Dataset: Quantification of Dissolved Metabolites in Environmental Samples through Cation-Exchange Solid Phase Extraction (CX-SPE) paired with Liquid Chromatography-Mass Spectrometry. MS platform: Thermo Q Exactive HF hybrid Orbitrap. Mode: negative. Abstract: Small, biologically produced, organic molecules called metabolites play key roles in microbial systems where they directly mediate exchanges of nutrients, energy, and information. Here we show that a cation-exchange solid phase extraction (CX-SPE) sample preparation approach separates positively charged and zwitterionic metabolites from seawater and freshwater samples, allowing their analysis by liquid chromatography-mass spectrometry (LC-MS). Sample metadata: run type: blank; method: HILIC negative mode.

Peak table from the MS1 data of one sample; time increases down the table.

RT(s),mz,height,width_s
930,61.017,1.4e5,5
930,232.925,1.1e5,74
930,242.105,4.6e4,22
931,243.993,2.1e5,16
931,174.954,8.8e4,73
934,152.002,5.0e4,10
935,167.993,2.2e5,12
935,150.970,5.5e4,9
937,173.009,5.8e4,13
938,293.177,6.5e4,89
938,134.864,4.7e4,38
939,189.040,1.7e5,11
941,122.967,3.5e5,66
941,187.025,5.2e4,10
942,139.006,9.7e4,32
942,125.899,7.4e4,50
945,61.027,4.7e4,19
949,122.035,2.8e5,4
949,80.011,2.1e5,387
949,116.934,5.3e4,66
950,215.997,4.7e4,12
952,175.024,2.9e5,11
952,146.965,4.2e4,61
953,122.035,3.2e5,7
955,161.894,9.3e4,22
955,239.872,6.6e4,16
956,159.893,1.5e5,21
956,156.894,1.2e5,21
956,158.893,8.5e4,19
957,162.893,2.0e5,20
957,200.986,1.7e5,4
957,242.873,6.0e4,20
957,223.987,4.5e4,12
958,240.871,1.5e5,19
958,160.892,1.5e5,19
958,234.872,1.1e5,18
958,238.870,1.1e5,19
958,237.871,1.0e5,20
958,164.895,8.4e4,18
958,236.871,5.8e4,18
960,239.140,4.5e4,29
960,318.849,4.3e4,18
964,114.935,8.4e4,7
964,117.020,6.9e4,8
964,181.073,5.6e4,13
964,223.074,5.5e4,15
964,137.054,5.5e4,10
964,137.071,4.1e4,60
964,164.057,4.1e4,32
965,98.024,3.1e5,189
965,61.017,9.2e4,12
968,298.914,6.0e4,159
968,212.132,4.1e4,17
969,116.982,9.9e4,35
969,139.006,7.5e4,14
969,226.074,4.9e4,23
969,269.116,4.3e4,18
970,94.004,1.1e5,12
970,61.036,4.4e4,29
972,99.019,2.2e5,110
972,112.051,4.5e4,9
976,161.009,1.6e5,12
978,61.027,4.7e4,22
980,238.109,6.7e4,154
981,200.986,2.4e5,4
981,99.925,1.2e5,51
981,143.915,1.2e5,5
981,115.039,9.7e4,130
981,118.926,4.9e4,23
981,61.027,4.4e4,7
982,136.891,4.8e4,24
986,110.939,1.3e5,38
986,272.019,7.4e4,59
986,217.977,4.6e4,11
987,61.002,1.6e5,5
987,134.894,1.6e5,76
987,195.906,1.2e5,50
987,114.933,8.8e4,36
988,117.928,1.6e5,85
988,198.954,1.2e5,253
988,272.884,1.2e5,40
988,235.122,4.1e4,18
993,84.027,7.0e4,20
994,219.502,5.0e4,19
996,110.071,4.2e4,110
998,96.976,3.3e5,5
999,223.987,7.3e4,12
1000,122.967,3.5e5,33
1001,242.177,5.8e4,25
1002,194.940,4.6e4,92
1004,136.942,2.2e5,109
1005,214.081,1.3e5,46
1005,61.027,5.2e4,32
1005,257.116,5.1e4,21
1009,61.036,5.4e4,32
1010,242.990,6.1e4,38
1011,230.069,4.9e4,26
1012,110.939,1.5e5,73
1013,212.019,4.3e4,33
1015,131.993,1.4e5,11
